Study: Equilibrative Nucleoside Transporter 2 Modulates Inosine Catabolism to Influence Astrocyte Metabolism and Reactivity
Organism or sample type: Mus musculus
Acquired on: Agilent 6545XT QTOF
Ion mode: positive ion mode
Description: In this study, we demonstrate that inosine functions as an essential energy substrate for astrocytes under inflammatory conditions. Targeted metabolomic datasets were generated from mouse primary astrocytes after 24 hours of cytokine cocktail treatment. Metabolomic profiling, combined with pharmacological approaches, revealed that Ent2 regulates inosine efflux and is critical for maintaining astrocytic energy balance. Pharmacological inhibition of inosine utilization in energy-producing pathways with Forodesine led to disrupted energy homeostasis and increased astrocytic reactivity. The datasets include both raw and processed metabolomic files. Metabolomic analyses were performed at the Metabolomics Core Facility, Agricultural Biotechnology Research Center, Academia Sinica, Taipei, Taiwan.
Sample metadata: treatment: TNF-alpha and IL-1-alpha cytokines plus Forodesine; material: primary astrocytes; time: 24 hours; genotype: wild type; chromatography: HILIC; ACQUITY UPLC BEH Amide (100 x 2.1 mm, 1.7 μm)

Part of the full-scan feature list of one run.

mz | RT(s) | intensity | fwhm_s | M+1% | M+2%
296.243 | 152 | 4.4e2 | 23 | - | -
148.039 | 152 | 4.3e2 | 9 | - | -
156.076 | 152 | 3.8e2 | 5 | - | -
104.053 | 152 | 1.1e3 | 4 | - | -
159.065 | 152 | 5.9e2 | 10 | - | -
180.076 | 152 | 4.6e2 | 2 | - | -
156.112 | 152 | 4.5e2 | 19 | - | -
134.118 | 152 | 3.6e2 | 8 | - | -
76.997 | 153 | 6.4e2 | 12 | - | -
124.024 | 153 | 4.0e2 | 20 | - | -
159.119 | 153 | 3.1e2 | 5 | - | -
152.057 | 153 | 3.0e2 | 3 | - | -
225.206 | 153 | 2.6e2 | 3 | - | -
140.126 | 153 | 2.5e2 | 5 | - | -
300.101 | 153 | 1.0e3 | 4 | - | -
451.167 | 153 | 5.3e2 | 2 | - | -
170.118 | 153 | 3.5e2 | 6 | - | -
259.165 | 153 | 3.4e2 | 2 | - | -
374.023 | 154 | 1.1e3 | 4 | - | -
428.071 | 154 | 1.1e3 | 3 | - | -
116.016 | 154 | 1.0e3 | 4 | - | -
205.993 | 154 | 4.5e2 | 3 | - | -
114.092 | 154 | 4.3e2 | 11 | - | -
73.085 | 154 | 6.0e2 | 21 | - | -
485.429 | 154 | 3.7e2 | 5 | - | -
112.094 | 154 | 3.7e2 | 6 | - | -
297.159 | 155 | 6.0e2 | 2 | - | -
96.068 | 155 | 5.3e2 | 4 | - | -
137.097 | 155 | 4.9e2 | 4 | - | -
233.014 | 155 | 4.2e2 | 8 | - | -
283.069 | 156 | 9.6e2 | 2 | - | -
100.076 | 156 | 8.5e2 | 11 | - | -
155.081 | 156 | 5.3e2 | 3 | - | -
100.040 | 156 | 4.8e2 | 3 | - | -
98.060 | 156 | 4.7e2 | 6 | - | -
137.071 | 156 | 3.9e2 | 3 | - | -
181.132 | 156 | 2.6e2 | 3 | - | -
241.079 | 156 | 6.3e2 | 2 | - | -
160.096 | 156 | 5.8e2 | 3 | - | -
152.107 | 156 | 2.8e2 | 10 | - | -
88.112 | 156 | 2.8e2 | 2 | - | -
130.050 | 157 | 1.1e3 | 3 | - | -
152.057 | 157 | 5.0e2 | 5 | - | -
176.092 | 157 | 4.6e2 | 7 | - | -
109.039 | 157 | 4.1e2 | 3 | - | -
144.102 | 157 | 1.2e3 | 11 | - | -
303.185 | 157 | 1.2e3 | 3 | - | -
75.055 | 157 | 9.4e2 | 4 | - | -
128.070 | 157 | 6.8e2 | 27 | - | -
169.086 | 157 | 6.1e2 | 45 | - | -
425.362 | 157 | 6.1e2 | 13 | - | -
148.097 | 157 | 3.0e2 | 4 | - | -
156.139 | 158 | 7.1e2 | 10 | - | -
111.080 | 158 | 6.9e2 | 3 | - | -
109.064 | 158 | 6.6e2 | 19 | - | -
194.102 | 158 | 6.1e2 | 9 | - | -
142.122 | 158 | 4.8e2 | 43 | - | -
74.060 | 158 | 4.5e2 | 11 | - | -
165.091 | 158 | 3.4e2 | 11 | - | -
227.127 | 158 | 3.1e2 | 7 | - | -
93.070 | 158 | 6.6e2 | 13 | - | -
115.076 | 158 | 6.3e2 | 43 | - | -
153.091 | 158 | 6.0e2 | 25 | - | -
251.982 | 158 | 6.0e2 | 10 | - | -
140.069 | 158 | 4.3e2 | 10 | - | -
141.091 | 158 | 4.2e2 | 18 | - | -
250.987 | 158 | 3.9e2 | 11 | - | -
83.085 | 158 | 3.7e2 | 6 | - | -
164.091 | 158 | 3.6e2 | 4 | - | -
140.081 | 158 | 2.7e2 | 3 | - | -
88.039 | 159 | 5.1e2 | 13 | - | -
157.086 | 159 | 2.9e2 | 3 | - | -
102.055 | 159 | 1.0e3 | 13 | - | -
178.086 | 159 | 7.6e2 | 11 | - | -
101.060 | 159 | 6.2e2 | 45 | - | -
108.044 | 159 | 4.6e2 | 13 | - | -
413.265 | 159 | 3.6e2 | 13 | - | -
226.180 | 159 | 2.7e2 | 3 | - | -
146.118 | 160 | 7.6e2 | 9 | - | -
155.070 | 160 | 6.6e2 | 12 | - | -
81.045 | 160 | 6.4e2 | 5 | - | -
225.131 | 160 | 6.2e2 | 46 | - | -
197.176 | 160 | 6.1e2 | 2 | - | -
231.025 | 160 | 4.1e2 | 10 | - | -
241.002 | 160 | 3.7e2 | 14 | - | -
196.169 | 160 | 2.5e2 | 3 | - | -
143.117 | 160 | 8.7e2 | 12 | - | -
113.060 | 160 | 7.2e2 | 13 | - | -
211.134 | 160 | 4.2e2 | 22 | - | -
127.112 | 160 | 3.0e2 | 4 | - | -
228.089 | 160 | 3.0e2 | 3 | - | -
123.055 | 161 | 1.2e3 | 12 | - | -
116.016 | 161 | 1.0e3 | 3 | - | -
96.080 | 161 | 7.7e2 | 23 | - | -
55.054 | 161 | 5.6e2 | 39 | - | -
436.089 | 161 | 4.7e2 | 9 | - | -
417.095 | 161 | 4.4e2 | 9 | - | -
102.128 | 161 | 4.0e2 | 8 | - | -
126.066 | 161 | 3.3e2 | 4 | - | -
198.112 | 161 | 3.3e2 | 7 | - | -
167.107 | 161 | 1.1e3 | 45 | - | -
99.055 | 161 | 4.4e2 | 4 | - | -
78.985 | 161 | 3.8e2 | 12 | - | -
83.050 | 161 | 3.6e2 | 6 | - | -
114.103 | 162 | 1.1e3 | 3 | - | -
108.012 | 162 | 1.1e3 | 11 | - | -
773.074 | 162 | 1.1e3 | 3 | - | -
128.018 | 162 | 9.2e2 | 10 | - | -
127.024 | 162 | 7.3e2 | 10 | - | -
545.028 | 162 | 6.0e2 | 7 | - | -
110.059 | 162 | 4.5e2 | 10 | - | -
116.071 | 162 | 4.2e2 | 12 | - | -
795.056 | 162 | 5.7e2 | 3 | - | -
501.064 | 162 | 5.2e2 | 3 | - | -
435.987 | 162 | 4.6e2 | 8 | - | -
670.041 | 162 | 4.6e2 | 3 | - | -
154.086 | 162 | 3.6e2 | 20 | - | -
525.043 | 162 | 3.3e2 | 3 | - | -
376.050 | 162 | 3.1e2 | 2 | - | -
88.112 | 162 | 2.9e2 | 3 | - | -
817.038 | 162 | 2.7e2 | 3 | - | -
420.014 | 163 | 1.1e3 | 9 | - | -
189.086 | 163 | 6.9e2 | 5 | - | -
163.976 | 163 | 6.8e2 | 9 | - | -
122.096 | 163 | 5.8e2 | 17 | - | -
441.996 | 163 | 4.7e2 | 10 | - | -
147.077 | 163 | 4.2e2 | 3 | - | -
166.059 | 163 | 3.5e2 | 9 | - | -
202.105 | 163 | 3.2e2 | 8 | - | -
567.008 | 163 | 2.7e2 | 4 | - | -
165.091 | 163 | 2.6e2 | 5 | - | -
152.070 | 163 | 7.4e2 | 28 | - | -
447.343 | 163 | 4.0e2 | 14 | - | -
103.123 | 163 | 3.9e2 | 8 | - | -
316.981 | 164 | 1.2e3 | 26 | - | -
295.000 | 164 | 7.0e2 | 11 | - | -
119.049 | 164 | 6.5e2 | 8 | - | -
124.076 | 164 | 6.2e2 | 10 | - | -
111.055 | 164 | 4.6e2 | 9 | - | -
242.132 | 164 | 4.6e2 | 4 | - | -
108.080 | 164 | 4.5e2 | 43 | - | -
142.031 | 164 | 3.2e2 | 2 | - | -
276.100 | 164 | 3.2e2 | 6 | - | -
222.113 | 164 | 7.9e2 | 14 | - | -
95.049 | 164 | 5.3e2 | 9 | - | -
108.058 | 164 | 4.8e2 | 3 | - | -
185.127 | 164 | 4.6e2 | 2 | - | -
91.054 | 165 | 1.1e3 | 15 | - | -
103.955 | 165 | 9.1e2 | 17 | - | -
183.102 | 165 | 5.3e2 | 44 | - | -
359.124 | 165 | 5.1e2 | 32 | - | -
112.095 | 165 | 4.4e2 | 11 | - | -
393.286 | 165 | 3.7e2 | 43 | - | -
121.064 | 165 | 3.6e2 | 7 | - | -
463.977 | 165 | 5.5e2 | 10 | - | -
195.122 | 165 | 5.3e2 | 15 | - | -
81.045 | 165 | 3.6e2 | 5 | - | -
135.080 | 165 | 3.0e2 | 3 | - | -
335.105 | 166 | 9.1e2 | 4 | - | -
88.112 | 166 | 3.1e2 | 4 | - | -
123.044 | 166 | 9.6e2 | 8 | - | -
153.138 | 166 | 5.3e2 | 44 | - | -
214.190 | 166 | 4.4e2 | 3 | - | -
147.044 | 166 | 4.1e2 | 6 | - | -
196.177 | 166 | 3.9e2 | 3 | - | -
183.084 | 166 | 2.9e2 | 2 | - | -
332.956 | 167 | 7.0e2 | 11 | - | -
136.062 | 167 | 4.9e2 | 5 | - | -
222.196 | 167 | 4.0e2 | 2 | - | -
457.968 | 167 | 3.2e2 | 10 | - | -
181.133 | 167 | 2.8e2 | 5 | - | -
107.050 | 167 | 2.7e2 | 5 | - | -
92.027 | 167 | 8.6e2 | 2 | - | -
266.233 | 167 | 3.6e2 | 4 | - | -
342.238 | 167 | 3.5e2 | 7 | - | -
449.359 | 167 | 3.5e2 | 4 | - | -
110.096 | 168 | 8.3e2 | 9 | - | -
105.954 | 168 | 4.3e2 | 14 | - | -
479.952 | 168 | 4.0e2 | 10 | - | -
73.084 | 168 | 6.8e2 | 11 | - | -
237.194 | 168 | 4.0e2 | 12 | - | -
143.154 | 168 | 3.4e2 | 5 | - | -
115.087 | 168 | 3.3e2 | 3 | - | -
166.133 | 168 | 3.0e2 | 3 | - | -
130.097 | 169 | 9.4e2 | 2 | - | -
155.117 | 169 | 7.8e2 | 2 | - | -
174.160 | 169 | 5.6e2 | 4 | - | -
156.113 | 169 | 3.7e2 | 2 | - | -
198.196 | 169 | 5.4e2 | 10 | - | -
201.933 | 169 | 3.3e2 | 5 | - | -
128.953 | 174 | 1.2e3 | 13 | - | -
144.927 | 175 | 9.3e2 | 9 | - | -
226.091 | 175 | 6.6e2 | 5 | - | -
138.055 | 175 | 9.9e2 | 5 | - | -
241.154 | 175 | 8.1e2 | 22 | - | -
182.082 | 175 | 7.6e2 | 5 | - | -
156.113 | 176 | 3.7e2 | 7 | - | -
77.038 | 176 | 4.1e2 | 6 | - | -
342.232 | 176 | 4.0e2 | 2 | - | -
160.901 | 176 | 3.8e2 | 2 | - | -
165.054 | 177 | 7.8e2 | 5 | - | -
399.346 | 177 | 3.3e2 | 4 | - | -
104.082 | 177 | 8.3e2 | 4 | - | -
101.008 | 177 | 4.3e2 | 6 | - | -
245.971 | 177 | 3.6e2 | 4 | - | -
201.933 | 177 | 3.1e2 | 3 | - | -
140.002 | 177 | 3.0e2 | 5 | - | -
138.066 | 178 | 9.3e2 | 4 | - | -
139.051 | 178 | 5.3e2 | 6 | - | -
201.101 | 178 | 4.9e2 | 6 | - | -
55.054 | 178 | 4.1e2 | 6 | - | -
99.044 | 178 | 3.7e2 | 5 | - | -
124.086 | 178 | 3.1e2 | 5 | - | -
184.181 | 178 | 2.7e2 | 3 | - | -
421.328 | 178 | 3.8e2 | 4 | - | -
310.966 | 178 | 3.7e2 | 9 | - | -
144.103 | 178 | 3.3e2 | 6 | - | -
153.091 | 178 | 2.4e2 | 2 | - | -
103.086 | 179 | 6.9e2 | 5 | - | -
142.142 | 179 | 6.1e2 | 20 | - | -
196.144 | 179 | 5.9e2 | 20 | - | -
463.978 | 179 | 4.8e2 | 9 | - | -
361.189 | 179 | 4.6e2 | 5 | - | -
223.977 | 179 | 4.2e2 | 4 | - | -
261.174 | 179 | 3.6e2 | 6 | - | -
109.101 | 179 | 3.1e2 | 4 | - | -
104.071 | 179 | 9.2e2 | 7 | - | -
213.207 | 179 | 5.1e2 | 5 | - | -
149.024 | 179 | 3.2e2 | 6 | - | -
114.066 | 179 | 3.2e2 | 4 | - | -
427.378 | 179 | 2.9e2 | 3 | - | -
106.087 | 180 | 5.2e2 | 11 | - | -
229.154 | 180 | 3.5e2 | 5 | - | -
430.160 | 180 | 2.8e2 | 4 | - | -
479.951 | 180 | 4.1e2 | 9 | - | -
375.097 | 180 | 4.0e2 | 5 | - | -
123.091 | 180 | 3.1e2 | 7 | - | -
196.169 | 180 | 2.6e2 | 2 | - | -
261.087 | 181 | 1.1e3 | 4 | - | -
277.061 | 181 | 8.6e2 | 4 | - | -
332.956 | 181 | 6.5e2 | 11 | - | -
359.123 | 181 | 7.1e2 | 7 | - | -
294.999 | 181 | 7.0e2 | 7 | - | -
545.028 | 181 | 6.8e2 | 5 | - | -
102.091 | 181 | 5.4e2 | 13 | - | -
297.159 | 181 | 3.8e2 | 3 | - | -
140.126 | 181 | 2.6e2 | 3 | - | -
273.017 | 182 | 8.4e2 | 5 | - | -
648.060 | 182 | 5.2e2 | 3 | - | -
288.289 | 182 | 4.3e2 | 19 | - | -
139.094 | 182 | 4.3e2 | 15 | - | -
83.911 | 182 | 1.1e3 | 23 | - | -
501.065 | 182 | 9.2e2 | 3 | - | -
795.056 | 182 | 7.6e2 | 3 | - | -
670.042 | 182 | 6.5e2 | 3 | - | -
775.073 | 182 | 5.8e2 | 2 | - | -
626.079 | 182 | 5.1e2 | 2 | - | -
435.984 | 182 | 5.1e2 | 5 | - | -
376.050 | 182 | 5.0e2 | 3 | - | -
288.983 | 182 | 4.7e2 | 7 | - | -
817.037 | 182 | 3.9e2 | 3 | - | -
692.023 | 182 | 3.0e2 | 2 | - | -
420.014 | 183 | 1.1e3 | 6 | - | -
163.971 | 183 | 9.7e2 | 10 | - | -
413.999 | 183 | 5.2e2 | 4 | - | -
485.430 | 183 | 3.5e2 | 5 | - | -
441.995 | 184 | 5.6e2 | 8 | - | -
149.023 | 185 | 3.3e2 | 3 | - | -
131.117 | 185 | 1.1e3 | 5 | - | -
129.102 | 185 | 6.3e2 | 20 | - | -
271.158 | 185 | 6.3e2 | 6 | - | -
95.061 | 185 | 4.7e2 | 18 | - | -
123.055 | 186 | 9.4e2 | 7 | - | -
260.069 | 186 | 5.8e2 | 5 | - | -
112.076 | 186 | 9.2e2 | 6 | - | -
186.160 | 187 | 9.1e2 | 5 | - | -
157.170 | 187 | 6.8e2 | 13 | - | -
93.057 | 187 | 5.0e2 | 8 | - | -
180.978 | 187 | 3.1e2 | 7 | - | -
125.025 | 187 | 2.8e2 | 8 | - | -
158.136 | 187 | 3.5e2 | 5 | - | -
140.002 | 187 | 3.2e2 | 8 | - | -
172.181 | 188 | 6.7e2 | 14 | - | -
158.996 | 188 | 6.0e2 | 12 | - | -
124.076 | 188 | 5.2e2 | 12 | - | -
205.060 | 188 | 3.4e2 | 4 | - | -
237.195 | 188 | 3.3e2 | 10 | - | -
427.377 | 188 | 3.3e2 | 10 | - | -
148.097 | 188 | 3.1e2 | 4 | - | -
239.222 | 188 | 3.0e2 | 6 | - | -
143.019 | 188 | 5.6e2 | 21 | - | -
125.071 | 188 | 4.7e2 | 20 | - | -
90.091 | 189 | 1.2e3 | 7 | - | -
225.131 | 189 | 6.9e2 | 14 | - | -
81.070 | 189 | 5.5e2 | 12 | - | -
119.089 | 189 | 5.0e2 | 20 | - | -
108.081 | 189 | 3.3e2 | 6 | - | -
80.050 | 189 | 2.8e2 | 10 | - | -
96.080 | 189 | 6.1e2 | 21 | - | -
101.008 | 189 | 6.0e2 | 11 | - | -
261.174 | 189 | 4.6e2 | 12 | - | -
217.230 | 189 | 3.3e2 | 3 | - | -
110.096 | 190 | 1.2e3 | 22 | - | -
97.065 | 190 | 7.4e2 | 11 | - | -
100.076 | 190 | 6.2e2 | 16 | - | -
85.910 | 190 | 5.4e2 | 21 | - | -
143.154 | 190 | 5.1e2 | 21 | - | -
296.243 | 190 | 4.9e2 | 20 | - | -
155.117 | 190 | 4.6e2 | 6 | - | -
121.040 | 190 | 3.8e2 | 6 | - | -
169.133 | 190 | 2.9e2 | 6 | - | -
113.115 | 190 | 1.0e3 | 13 | - | -
109.076 | 190 | 8.7e2 | 11 | - | -
139.075 | 190 | 6.6e2 | 18 | - | -
228.191 | 190 | 4.2e2 | 20 | - | -
211.069 | 191 | 1.1e3 | 5 | - | -
110.071 | 191 | 6.9e2 | 20 | - | -
167.107 | 191 | 6.0e2 | 12 | - | -
105.954 | 191 | 4.9e2 | 20 | - | -
77.038 | 191 | 4.7e2 | 11 | - | -
122.096 | 191 | 4.2e2 | 20 | - | -
55.054 | 191 | 3.9e2 | 12 | - | -
251.982 | 191 | 3.8e2 | 5 | - | -
112.087 | 191 | 3.8e2 | 6 | - | -
247.003 | 191 | 3.3e2 | 4 | - | -
223.976 | 191 | 5.3e2 | 11 | - | -
421.328 | 191 | 3.8e2 | 10 | - | -
149.023 | 191 | 3.7e2 | 5 | - | -
169.086 | 191 | 3.4e2 | 6 | - | -
147.077 | 191 | 3.1e2 | 3 | - | -
262.981 | 192 | 5.8e2 | 9 | - | -
268.091 | 192 | 4.9e2 | 7 | - | -
177.094 | 192 | 3.2e2 | 3 | - | -
229.154 | 192 | 3.1e2 | 11 | - | -
126.103 | 192 | 2.8e2 | 6 | - | -
103.955 | 192 | 1.2e3 | 14 | - | -
335.105 | 192 | 6.0e2 | 4 | - | -
101.060 | 192 | 4.3e2 | 8 | - | -
180.102 | 192 | 3.2e2 | 2 | - | -
139.051 | 193 | 6.7e2 | 11 | - | -
99.099 | 193 | 6.2e2 | 14 | - | -
124.086 | 193 | 4.0e2 | 9 | - | -
195.122 | 193 | 4.0e2 | 18 | - | -
121.102 | 193 | 3.4e2 | 8 | - | -
187.108 | 193 | 5.3e2 | 3 | - | -
95.086 | 193 | 5.2e2 | 18 | - | -
93.070 | 193 | 4.9e2 | 20 | - | -
100.040 | 193 | 3.5e2 | 4 | - | -
109.101 | 193 | 3.4e2 | 7 | - | -
239.222 | 193 | 3.0e2 | 2 | - | -
199.194 | 193 | 2.9e2 | 3 | - | -
359.123 | 193 | 2.8e2 | 3 | - | -
130.159 | 194 | 1.1e3 | 22 | - | -
222.113 | 194 | 6.3e2 | 21 | - | -
201.101 | 194 | 5.9e2 | 12 | - | -
399.347 | 194 | 4.3e2 | 10 | - | -
320.164 | 194 | 3.1e2 | 2 | - | -
81.045 | 194 | 9.9e2 | 5 | - | -
82.065 | 194 | 8.3e2 | 21 | - | -
123.081 | 194 | 7.6e2 | 12 | - | -
246.108 | 194 | 5.9e2 | 8 | - | -
250.891 | 194 | 4.4e2 | 8 | - | -
153.138 | 194 | 4.0e2 | 20 | - | -
128.070 | 194 | 3.2e2 | 5 | - | -
184.180 | 194 | 3.0e2 | 10 | - | -
75.092 | 195 | 7.3e2 | 21 | - | -
214.155 | 195 | 6.0e2 | 2 | - | -
91.054 | 195 | 4.6e2 | 20 | - | -
162.899 | 195 | 6.0e2 | 2 | - | -
90.110 | 195 | 5.6e2 | 19 | - | -
213.207 | 195 | 4.5e2 | 13 | - | -
316.785 | 197 | 1.2e3 | 2 | - | -
414.762 | 197 | 8.5e2 | 2 | - | -
512.737 | 197 | 7.9e2 | 2 | - | -
332.816 | 197 | 5.1e2 | 2 | - | -
610.714 | 198 | 1.0e3 | 2 | - | -
528.769 | 198 | 8.9e2 | 2 | - | -
316.919 | 198 | 8.9e2 | 3 | - | -
180.872 | 198 | 8.2e2 | 4 | - | -
430.793 | 198 | 7.7e2 | 2 | - | -
626.746 | 198 | 6.2e2 | 2 | - | -
624.747 | 198 | 1.0e3 | 3 | - | -
756.680 | 198 | 7.2e2 | 2 | - | -
586.811 | 198 | 7.0e2 | 5 | - | -
903.645 | 198 | 6.8e2 | 3 | - | -
722.724 | 198 | 6.5e2 | 3 | - | -
572.777 | 198 | 5.2e2 | 6 | - | -
194.905 | 198 | 4.6e2 | 2 | - | -
724.722 | 198 | 4.3e2 | 2 | - | -
388.860 | 198 | 4.0e2 | 5 | - | -
584.813 | 199 | 1.2e3 | 5 | - | -
1002.619 | 199 | 8.1e2 | 3 | 35 | -
866.707 | 199 | 8.1e2 | 6 | - | -
1098.599 | 199 | 8.0e2 | 4 | 59 | -
488.834 | 199 | 7.8e2 | 5 | - | -
785.701 | 199 | 7.3e2 | 3 | 68 | -
292.881 | 199 | 7.3e2 | 4 | - | -
902.646 | 199 | 7.2e2 | 3 | - | -
854.656 | 199 | 5.8e2 | 2 | - | -
736.713 | 199 | 5.6e2 | 4 | - | -
